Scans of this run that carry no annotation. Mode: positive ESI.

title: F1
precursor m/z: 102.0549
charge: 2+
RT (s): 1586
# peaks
{56.050, 100}; {57.070, 13}; {58.065, 3}; {58.074, 15};
{60.045, 15}; {60.081, 12}; {74.060, 7}; {84.044, 33};
{84.081, 3}; {85.028, 3}; {102.055, 21}
END

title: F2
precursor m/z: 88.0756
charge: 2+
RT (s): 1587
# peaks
{56.050, 1}; {60.045, 3}; {70.065, 32}; {71.049, 2};
{71.069, 2}; {72.998, 4}; {88.076, 100}
END

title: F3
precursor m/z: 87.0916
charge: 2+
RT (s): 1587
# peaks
{59.049, 7}; {59.061, 5}; {69.034, 3}; {70.065, 61};
{72.937, 10}; {87.092, 100}; {90.948, 13}; {91.623, 3}
END

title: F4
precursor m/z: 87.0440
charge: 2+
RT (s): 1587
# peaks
{55.935, 5}; {59.049, 16}; {59.061, 5}; {69.034, 7};
{70.065, 100}; {72.937, 65}; {74.998, 4}; {75.496, 10};
{77.999, 6}; {84.501, 4}; {87.044, 86}; {90.948, 61};
{96.009, 6}; {99.948, 6}
END

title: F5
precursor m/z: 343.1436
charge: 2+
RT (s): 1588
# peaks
{74.060, 18}; {86.060, 32}; {98.060, 10}; {110.060, 7};
{139.003, 18}; {157.013, 21}; {158.081, 8}; {176.092, 27};
{221.124, 12}; {246.119, 19}; {263.146, 100}; {277.917, 5};
{291.141, 5}; {295.928, 10}
END

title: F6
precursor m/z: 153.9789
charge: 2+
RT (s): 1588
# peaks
{68.963, 31}; {70.942, 8}; {86.973, 7}; {88.952, 4};
{109.989, 38}; {112.952, 2}; {128.000, 6}; {130.963, 100};
{148.974, 73}; {153.979, 9}; {171.989, 5}
END

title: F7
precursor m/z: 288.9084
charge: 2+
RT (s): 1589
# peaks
{132.958, 4}; {150.969, 4}; {186.877, 3}; {204.888, 5};
{222.898, 55}; {229.896, 55}; {240.909, 100}; {246.898, 6};
{247.906, 51}; {264.909, 58}; {282.919, 54}; {288.909, 3};
{306.919, 17}
END

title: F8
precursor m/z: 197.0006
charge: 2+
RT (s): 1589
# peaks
{70.958, 18}; {72.937, 5}; {88.968, 3}; {90.948, 2};
{111.984, 79}; {113.964, 4}; {114.948, 6}; {129.995, 19};
{132.958, 96}; {150.969, 91}; {155.974, 100}; {173.985, 67}
END

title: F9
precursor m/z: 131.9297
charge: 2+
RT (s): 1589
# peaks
{70.958, 7}; {72.937, 16}; {87.984, 4}; {90.903, 100};
{90.948, 14}; {108.914, 22}; {113.964, 5}; {116.972, 3};
{126.924, 6}; {131.930, 11}; {149.940, 21}; {149.972, 10};
{149.985, 12}; {150.969, 23}
END

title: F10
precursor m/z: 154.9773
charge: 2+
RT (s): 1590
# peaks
{67.054, 8}; {69.961, 12}; {71.940, 2}; {109.065, 2};
{109.101, 3}; {113.951, 4}; {131.961, 87}; {148.974, 2};
{149.972, 100}; {154.977, 4}; {167.983, 6}; {172.988, 3}
END

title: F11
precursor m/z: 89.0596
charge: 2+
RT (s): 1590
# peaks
{55.167, 3}; {55.451, 3}; {58.029, 5}; {71.068, 4};
{71.988, 3}; {72.044, 23}; {85.305, 3}; {87.004, 7};
{89.060, 100}; {91.623, 6}; {94.728, 3}
END

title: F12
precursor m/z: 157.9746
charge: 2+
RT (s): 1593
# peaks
{57.935, 7}; {75.945, 5}; {93.956, 7}; {98.961, 3};
{98.975, 24}; {116.972, 100}; {116.986, 17}; {131.995, 9};
{134.959, 10}; {134.996, 10}; {152.969, 39}; {170.980, 6};
{175.985, 4}
END

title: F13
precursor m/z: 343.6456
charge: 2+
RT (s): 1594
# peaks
{70.065, 5}; {74.060, 22}; {85.028, 5}; {86.060, 38};
{98.060, 11}; {110.060, 7}; {139.003, 13}; {157.013, 17};
{158.081, 8}; {176.092, 27}; {221.124, 13}; {246.119, 19};
{263.146, 100}; {264.150, 15}
END

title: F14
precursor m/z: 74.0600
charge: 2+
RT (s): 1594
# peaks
{56.050, 16}; {57.034, 24}; {74.060, 100}
END

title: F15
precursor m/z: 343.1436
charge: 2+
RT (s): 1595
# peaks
{70.065, 5}; {74.060, 17}; {85.028, 4}; {86.060, 31};
{98.060, 10}; {110.060, 7}; {139.003, 15}; {157.013, 16};
{158.081, 8}; {176.092, 25}; {221.124, 12}; {246.119, 18};
{263.146, 100}; {264.150, 5}
END

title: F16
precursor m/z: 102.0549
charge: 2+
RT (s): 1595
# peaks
{56.050, 100}; {57.070, 13}; {58.065, 3}; {58.074, 14};
{60.045, 15}; {60.081, 11}; {74.060, 6}; {74.096, 2};
{84.044, 28}; {84.081, 3}; {85.028, 2}; {102.055, 22}
END

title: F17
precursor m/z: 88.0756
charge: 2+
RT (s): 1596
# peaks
{56.050, 1}; {60.045, 3}; {70.065, 31}; {71.049, 2};
{71.069, 2}; {72.998, 3}; {88.076, 100}
END

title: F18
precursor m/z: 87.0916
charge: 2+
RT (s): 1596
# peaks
{59.049, 8}; {59.061, 4}; {69.034, 3}; {70.065, 65};
{72.937, 2}; {87.092, 100}
END

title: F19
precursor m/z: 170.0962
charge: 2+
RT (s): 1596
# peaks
{70.065, 1}; {92.049, 9}; {93.057, 8}; {111.092, 5};
{124.087, 1}; {170.096, 100}
END

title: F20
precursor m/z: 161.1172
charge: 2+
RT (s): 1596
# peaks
{55.055, 10}; {72.081, 9}; {87.044, 100}; {105.070, 36};
{117.070, 9}; {118.967, 25}; {119.019, 64}; {119.086, 31};
{119.967, 44}; {119.971, 10}; {133.065, 94}; {133.101, 25};
{137.030, 30}; {155.965, 9}
END

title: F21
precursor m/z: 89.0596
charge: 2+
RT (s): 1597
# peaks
{54.405, 2}; {58.029, 6}; {60.904, 3}; {66.927, 2};
{67.539, 2}; {69.519, 2}; {71.068, 2}; {72.044, 12};
{72.081, 12}; {79.567, 3}; {79.746, 3}; {89.060, 100};
{99.383, 3}; {103.677, 3}
END

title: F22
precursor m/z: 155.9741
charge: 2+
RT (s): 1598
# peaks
{70.958, 31}; {72.937, 8}; {88.968, 10}; {90.948, 5};
{110.071, 3}; {111.984, 38}; {114.947, 3}; {129.995, 8};
{132.958, 100}; {150.969, 93}; {155.974, 9}; {173.985, 7}
END

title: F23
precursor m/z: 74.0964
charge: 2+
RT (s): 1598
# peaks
{56.050, 6}; {57.034, 9}; {74.096, 100}
END

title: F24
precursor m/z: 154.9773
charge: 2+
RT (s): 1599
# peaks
{67.054, 11}; {69.961, 10}; {71.940, 3}; {81.070, 4};
{95.086, 3}; {109.065, 3}; {109.101, 7}; {113.951, 4};
{131.961, 82}; {149.972, 100}; {154.977, 3}; {167.982, 7};
{172.988, 3}
END

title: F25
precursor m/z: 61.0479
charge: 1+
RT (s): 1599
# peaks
{61.042, 18}; {61.048, 100}
END

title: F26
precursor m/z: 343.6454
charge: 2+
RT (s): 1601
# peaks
{70.065, 5}; {74.060, 22}; {85.028, 5}; {86.060, 38};
{98.060, 10}; {110.060, 7}; {139.003, 15}; {157.013, 20};
{158.081, 9}; {176.092, 28}; {221.124, 14}; {246.119, 19};
{263.146, 100}; {264.150, 15}
END

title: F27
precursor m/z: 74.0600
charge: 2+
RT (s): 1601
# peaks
{56.050, 17}; {57.034, 24}; {74.060, 100}
END

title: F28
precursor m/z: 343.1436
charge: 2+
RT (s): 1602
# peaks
{74.060, 18}; {86.060, 34}; {98.060, 11}; {110.060, 7};
{139.003, 17}; {140.071, 4}; {157.013, 19}; {158.081, 8};
{176.092, 26}; {221.124, 13}; {246.119, 16}; {263.146, 100};
{264.150, 5}; {291.141, 5}
END

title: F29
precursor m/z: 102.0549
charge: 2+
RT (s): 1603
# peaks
{56.050, 100}; {57.070, 13}; {58.065, 3}; {58.074, 15};
{60.045, 18}; {60.081, 16}; {74.060, 7}; {74.096, 2};
{84.044, 28}; {84.081, 4}; {85.028, 3}; {102.055, 24}
END

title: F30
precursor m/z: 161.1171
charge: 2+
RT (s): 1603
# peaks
{57.070, 13}; {72.081, 6}; {87.044, 100}; {105.070, 23};
{117.070, 5}; {118.967, 18}; {119.019, 50}; {119.085, 28};
{119.967, 27}; {119.971, 7}; {133.065, 61}; {133.101, 26};
{137.030, 22}; {155.965, 8}
END

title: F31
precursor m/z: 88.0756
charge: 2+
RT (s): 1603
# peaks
{56.050, 1}; {60.045, 3}; {70.065, 30}; {71.049, 2};
{71.069, 1}; {72.998, 3}; {88.076, 100}; {91.622, 1}
END

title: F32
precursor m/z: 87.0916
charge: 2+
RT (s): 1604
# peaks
{59.049, 7}; {59.061, 4}; {69.034, 2}; {70.065, 63};
{87.092, 100}
END

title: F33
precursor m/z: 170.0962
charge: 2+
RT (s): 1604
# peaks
{92.049, 8}; {93.057, 8}; {111.092, 5}; {163.977, 1};
{170.096, 100}
END

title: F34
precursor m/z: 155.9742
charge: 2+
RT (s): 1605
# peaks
{70.958, 29}; {72.937, 7}; {88.968, 12}; {90.948, 7};
{110.071, 2}; {111.984, 36}; {114.948, 3}; {129.995, 9};
{132.958, 83}; {150.969, 100}; {155.974, 9}; {173.985, 6}
END

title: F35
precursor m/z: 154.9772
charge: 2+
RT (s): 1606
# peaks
{67.054, 14}; {69.961, 10}; {71.940, 2}; {81.070, 4};
{95.086, 4}; {109.065, 4}; {109.101, 8}; {113.951, 3};
{131.961, 79}; {149.972, 100}; {154.977, 3}; {167.983, 6};
{172.988, 3}
END

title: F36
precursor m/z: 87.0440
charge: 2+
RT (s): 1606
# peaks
{53.039, 4}; {59.049, 10}; {59.061, 7}; {69.034, 4};
{70.065, 100}; {87.044, 65}; {90.948, 4}
END

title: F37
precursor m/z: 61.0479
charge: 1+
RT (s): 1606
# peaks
{61.042, 19}; {61.048, 100}
END

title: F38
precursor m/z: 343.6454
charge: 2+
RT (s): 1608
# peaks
{70.065, 5}; {74.060, 20}; {85.028, 5}; {86.060, 35};
{98.060, 9}; {110.060, 7}; {139.003, 16}; {157.013, 22};
{158.081, 9}; {176.092, 26}; {221.124, 13}; {246.119, 19};
{263.146, 100}; {264.150, 14}
END

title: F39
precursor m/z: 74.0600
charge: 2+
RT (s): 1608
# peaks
{56.050, 16}; {57.034, 23}; {74.060, 100}
END

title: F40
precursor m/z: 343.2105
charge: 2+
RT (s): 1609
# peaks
{70.065, 6}; {74.060, 21}; {86.060, 43}; {98.060, 10};
{110.060, 8}; {139.003, 27}; {157.013, 20}; {158.081, 9};
{176.092, 22}; {204.098, 7}; {221.124, 21}; {246.119, 29};
{263.146, 100}; {264.150, 6}
END

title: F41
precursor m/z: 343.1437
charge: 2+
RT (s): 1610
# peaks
{70.065, 5}; {74.060, 18}; {86.060, 31}; {98.060, 10};
{110.060, 8}; {139.003, 19}; {157.013, 20}; {158.081, 8};
{176.092, 26}; {221.124, 13}; {246.119, 17}; {263.146, 100};
{264.150, 5}; {291.141, 5}
END

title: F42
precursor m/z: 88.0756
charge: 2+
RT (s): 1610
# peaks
{56.050, 1}; {60.045, 3}; {70.065, 34}; {71.049, 1};
{71.069, 2}; {72.998, 4}; {88.076, 100}
END

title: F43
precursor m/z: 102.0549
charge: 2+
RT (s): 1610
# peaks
{56.050, 100}; {57.070, 12}; {58.065, 2}; {58.074, 13};
{60.045, 17}; {60.081, 13}; {74.060, 7}; {74.096, 2};
{84.044, 29}; {84.081, 3}; {85.028, 2}; {102.055, 23}
END

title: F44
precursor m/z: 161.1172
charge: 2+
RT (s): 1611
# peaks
{57.070, 22}; {72.081, 8}; {87.044, 100}; {96.995, 8};
{105.070, 30}; {118.967, 24}; {119.019, 95}; {119.085, 22};
{119.967, 29}; {119.971, 9}; {133.065, 80}; {133.101, 25};
{137.030, 30}; {155.965, 15}
END

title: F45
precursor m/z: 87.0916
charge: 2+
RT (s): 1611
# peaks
{53.039, 2}; {59.049, 7}; {59.061, 4}; {69.034, 2};
{70.065, 60}; {87.092, 100}
END

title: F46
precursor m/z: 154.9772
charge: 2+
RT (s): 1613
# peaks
{55.055, 2}; {67.054, 16}; {69.961, 10}; {71.940, 3};
{81.070, 4}; {95.085, 3}; {109.065, 5}; {109.101, 9};
{113.951, 3}; {131.961, 79}; {149.972, 100}; {154.977, 4};
{167.983, 6}; {172.988, 3}
END

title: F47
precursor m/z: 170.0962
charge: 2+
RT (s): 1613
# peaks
{70.065, 1}; {92.049, 8}; {93.057, 7}; {111.092, 5};
{124.087, 1}; {170.096, 100}
END

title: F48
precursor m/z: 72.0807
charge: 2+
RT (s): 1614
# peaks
{55.055, 7}; {57.058, 2}; {72.081, 100}
END

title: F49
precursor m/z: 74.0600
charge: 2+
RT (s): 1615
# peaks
{56.050, 20}; {57.034, 22}; {74.060, 100}
END

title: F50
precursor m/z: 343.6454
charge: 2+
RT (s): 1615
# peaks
{58.065, 5}; {74.060, 20}; {86.060, 36}; {98.060, 11};
{110.060, 8}; {139.003, 19}; {140.071, 5}; {157.013, 26};
{158.081, 9}; {176.092, 26}; {221.124, 14}; {246.119, 18};
{263.146, 100}; {264.150, 14}
END

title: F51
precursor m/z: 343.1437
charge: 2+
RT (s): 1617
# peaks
{70.065, 4}; {74.060, 17}; {85.028, 4}; {86.060, 32};
{98.060, 10}; {110.060, 8}; {139.003, 19}; {157.013, 25};
{158.081, 9}; {176.092, 25}; {221.124, 11}; {246.119, 17};
{263.146, 100}; {264.150, 5}
END

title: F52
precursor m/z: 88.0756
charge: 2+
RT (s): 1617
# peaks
{53.039, 1}; {56.050, 1}; {60.045, 4}; {70.065, 33};
{71.049, 2}; {71.069, 1}; {72.998, 4}; {88.076, 100}
END

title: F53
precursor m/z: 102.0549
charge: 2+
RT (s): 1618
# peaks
{56.050, 100}; {57.070, 11}; {58.065, 2}; {58.074, 13};
{60.045, 16}; {60.081, 12}; {74.060, 8}; {84.044, 28};
{84.081, 3}; {85.028, 2}; {102.055, 24}
END

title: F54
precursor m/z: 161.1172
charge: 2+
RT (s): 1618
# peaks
{57.070, 11}; {72.081, 7}; {87.044, 76}; {101.008, 18};
{105.070, 22}; {118.967, 12}; {119.019, 100}; {119.086, 31};
{119.968, 20}; {133.065, 58}; {133.101, 22}; {137.030, 38};
{143.036, 7}; {155.965, 6}
END

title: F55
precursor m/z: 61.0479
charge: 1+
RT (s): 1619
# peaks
{61.042, 17}; {61.048, 100}
END

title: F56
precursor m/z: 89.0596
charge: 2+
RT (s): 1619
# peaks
{56.892, 2}; {58.029, 4}; {60.506, 2}; {64.679, 2};
{66.545, 2}; {67.093, 2}; {71.069, 3}; {71.727, 3};
{72.044, 13}; {72.081, 74}; {75.458, 2}; {89.060, 100};
{91.263, 3}
END

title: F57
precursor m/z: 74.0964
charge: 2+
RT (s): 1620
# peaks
{56.050, 7}; {57.034, 10}; {74.096, 100}
END

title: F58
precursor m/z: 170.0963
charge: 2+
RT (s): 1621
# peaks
{70.065, 1}; {92.049, 8}; {93.057, 7}; {111.092, 5};
{124.087, 1}; {170.096, 100}
END

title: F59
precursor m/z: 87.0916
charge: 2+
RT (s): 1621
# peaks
{59.049, 6}; {59.061, 4}; {69.034, 2}; {70.065, 63};
{87.092, 100}
END

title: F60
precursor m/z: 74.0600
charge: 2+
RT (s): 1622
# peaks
{56.050, 17}; {57.034, 24}; {74.060, 100}
END

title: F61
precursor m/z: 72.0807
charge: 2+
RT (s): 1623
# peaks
{55.055, 4}; {57.058, 1}; {72.081, 100}
END

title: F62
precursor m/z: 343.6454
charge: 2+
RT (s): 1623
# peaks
{74.060, 20}; {85.028, 5}; {86.060, 36}; {98.060, 10};
{110.060, 8}; {139.003, 24}; {157.013, 31}; {158.081, 7};
{176.092, 26}; {221.124, 13}; {246.119, 18}; {263.146, 100};
{264.150, 15}; {291.141, 4}
END

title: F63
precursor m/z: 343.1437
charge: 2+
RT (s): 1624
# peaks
{74.060, 18}; {86.060, 34}; {98.060, 10}; {110.060, 7};
{139.003, 25}; {140.071, 4}; {157.013, 30}; {158.081, 8};
{176.092, 26}; {221.124, 11}; {246.119, 20}; {263.146, 100};
{264.150, 5}; {291.140, 6}
END

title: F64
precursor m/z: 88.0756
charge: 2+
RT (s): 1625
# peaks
{56.050, 1}; {60.045, 4}; {70.065, 32}; {71.049, 2};
{71.068, 1}; {72.998, 2}; {88.076, 100}
END

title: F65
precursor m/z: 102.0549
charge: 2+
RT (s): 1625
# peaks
{55.055, 2}; {56.050, 100}; {57.070, 12}; {58.065, 2};
{58.074, 14}; {60.045, 17}; {60.081, 12}; {74.060, 6};
{74.096, 2}; {84.044, 32}; {84.081, 3}; {85.028, 3};
{102.055, 24}
END

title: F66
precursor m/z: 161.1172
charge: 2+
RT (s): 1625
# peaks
{57.070, 3}; {87.044, 23}; {101.008, 17}; {105.070, 7};
{119.019, 100}; {119.086, 7}; {119.968, 6}; {119.971, 4};
{120.020, 4}; {133.065, 23}; {133.101, 6}; {137.030, 28};
{143.035, 8}; {179.040, 6}
END

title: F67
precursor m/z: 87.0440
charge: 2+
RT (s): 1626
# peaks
{59.049, 11}; {59.061, 7}; {69.034, 4}; {70.065, 100};
{87.044, 56}
END

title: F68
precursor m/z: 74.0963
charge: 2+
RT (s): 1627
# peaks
{56.050, 7}; {57.034, 10}; {74.096, 100}
END

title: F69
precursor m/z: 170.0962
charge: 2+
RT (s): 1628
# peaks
{70.065, 1}; {92.049, 9}; {93.057, 8}; {111.092, 6};
{170.096, 100}
END

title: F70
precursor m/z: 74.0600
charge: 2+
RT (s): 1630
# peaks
{56.050, 16}; {57.034, 25}; {74.060, 100}
END

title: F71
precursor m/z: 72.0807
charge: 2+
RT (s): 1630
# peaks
{55.055, 4}; {57.058, 1}; {72.081, 100}
END

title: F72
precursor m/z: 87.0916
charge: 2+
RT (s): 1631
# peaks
{59.049, 6}; {59.061, 4}; {69.034, 2}; {70.065, 68};
{87.092, 100}
END

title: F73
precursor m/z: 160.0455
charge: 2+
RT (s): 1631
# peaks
{59.930, 5}; {101.008, 7}; {118.035, 8}; {118.967, 61};
{119.019, 31}; {124.024, 6}; {133.991, 5}; {136.046, 5};
{136.954, 7}; {137.030, 7}; {142.035, 63}; {154.965, 24};
{160.046, 100}; {178.056, 24}
END

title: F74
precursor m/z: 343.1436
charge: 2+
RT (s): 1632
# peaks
{57.070, 5}; {74.060, 19}; {86.060, 35}; {98.060, 11};
{110.060, 7}; {139.003, 32}; {157.013, 41}; {158.081, 8};
{176.092, 26}; {221.124, 13}; {246.119, 18}; {263.146, 100};
{264.150, 5}; {291.141, 5}
END

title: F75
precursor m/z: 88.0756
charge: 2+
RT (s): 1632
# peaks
{56.050, 1}; {60.045, 3}; {70.065, 31}; {71.049, 2};
{71.069, 1}; {72.998, 4}; {88.076, 100}
END

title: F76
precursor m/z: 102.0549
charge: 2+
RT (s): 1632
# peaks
{56.050, 100}; {57.070, 11}; {58.065, 2}; {58.074, 14};
{60.045, 15}; {60.081, 14}; {74.060, 7}; {74.096, 3};
{84.044, 31}; {84.081, 2}; {85.028, 3}; {102.055, 24}
END

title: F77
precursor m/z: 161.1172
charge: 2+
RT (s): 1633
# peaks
{87.044, 7}; {101.008, 16}; {105.070, 2}; {119.019, 100};
{120.019, 3}; {133.065, 5}; {137.030, 31}; {143.035, 6};
{179.040, 7}; {179.057, 3}
END

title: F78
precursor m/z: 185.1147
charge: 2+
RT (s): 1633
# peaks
{55.055, 16}; {69.070, 19}; {97.065, 19}; {97.101, 13};
{107.085, 25}; {109.101, 16}; {119.019, 24}; {120.020, 67};
{121.101, 16}; {129.018, 16}; {138.031, 22}; {143.035, 25};
{162.043, 21}; {185.115, 100}
END

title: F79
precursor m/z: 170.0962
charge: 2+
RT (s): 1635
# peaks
{70.065, 1}; {92.049, 8}; {93.057, 7}; {111.092, 6};
{153.070, 1}; {170.096, 100}
END

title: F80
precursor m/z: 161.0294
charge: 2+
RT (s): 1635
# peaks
{87.044, 6}; {101.008, 18}; {119.019, 100}; {120.019, 2};
{133.065, 5}; {137.030, 32}; {143.035, 6}; {161.030, 7};
{179.040, 7}; {179.057, 3}
END

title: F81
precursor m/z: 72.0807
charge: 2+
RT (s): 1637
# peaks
{55.055, 4}; {57.058, 1}; {72.081, 100}
END

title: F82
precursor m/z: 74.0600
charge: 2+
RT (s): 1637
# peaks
{56.050, 18}; {57.034, 23}; {74.060, 100}
END

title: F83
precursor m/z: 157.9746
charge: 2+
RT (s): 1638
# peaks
{56.965, 2}; {57.935, 7}; {75.945, 4}; {93.956, 6};
{98.975, 42}; {116.972, 100}; {116.986, 30}; {131.995, 9};
{134.959, 11}; {134.996, 15}; {152.969, 40}; {170.980, 5};
{175.985, 4}
END

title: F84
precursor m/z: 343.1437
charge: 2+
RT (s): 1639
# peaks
{57.070, 6}; {74.060, 18}; {86.060, 34}; {98.060, 10};
{110.060, 6}; {139.003, 35}; {157.013, 49}; {158.081, 10};
{176.092, 28}; {221.124, 14}; {246.119, 17}; {261.030, 5};
{263.146, 100}; {291.141, 5}
END

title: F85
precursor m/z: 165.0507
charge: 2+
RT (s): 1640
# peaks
{69.034, 9}; {81.070, 4}; {95.086, 6}; {101.008, 16};
{109.101, 6}; {119.019, 80}; {119.086, 6}; {123.080, 6};
{124.024, 13}; {137.030, 25}; {137.096, 4}; {142.035, 100};
{147.081, 4}; {160.046, 21}
END

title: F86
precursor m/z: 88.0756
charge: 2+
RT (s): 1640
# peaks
{56.050, 1}; {60.045, 3}; {70.065, 31}; {71.049, 2};
{71.068, 1}; {72.998, 3}; {88.076, 100}
END

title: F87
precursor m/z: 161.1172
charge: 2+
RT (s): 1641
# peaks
{87.044, 4}; {101.008, 17}; {119.019, 100}; {120.019, 4};
{133.065, 3}; {137.030, 30}; {143.035, 7}; {179.040, 6};
{179.057, 3}
END

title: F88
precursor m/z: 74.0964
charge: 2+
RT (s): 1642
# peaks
{56.050, 6}; {57.034, 9}; {59.037, 1}; {74.096, 100}
END

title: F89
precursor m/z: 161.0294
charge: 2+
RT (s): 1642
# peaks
{87.044, 4}; {101.008, 17}; {119.019, 100}; {120.020, 3};
{133.065, 3}; {137.030, 34}; {143.035, 5}; {161.030, 6};
{179.040, 7}; {179.057, 3}
END

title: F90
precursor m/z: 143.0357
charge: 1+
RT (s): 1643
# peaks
{101.008, 20}; {102.009, 5}; {119.019, 100}; {120.019, 24};
{137.030, 28}; {138.030, 8}; {143.035, 17}
END

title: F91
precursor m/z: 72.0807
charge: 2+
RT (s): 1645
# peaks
{55.055, 4}; {57.058, 1}; {60.520, 1}; {72.081, 100}
END

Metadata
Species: Mus musculus
MS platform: Thermo Exactive Plus Orbitrap
Material: bone marrow-derived macrophages
Time: 9 h
Treatment: LPS
Genotype: wild type
Method: HILIC, positive mode
This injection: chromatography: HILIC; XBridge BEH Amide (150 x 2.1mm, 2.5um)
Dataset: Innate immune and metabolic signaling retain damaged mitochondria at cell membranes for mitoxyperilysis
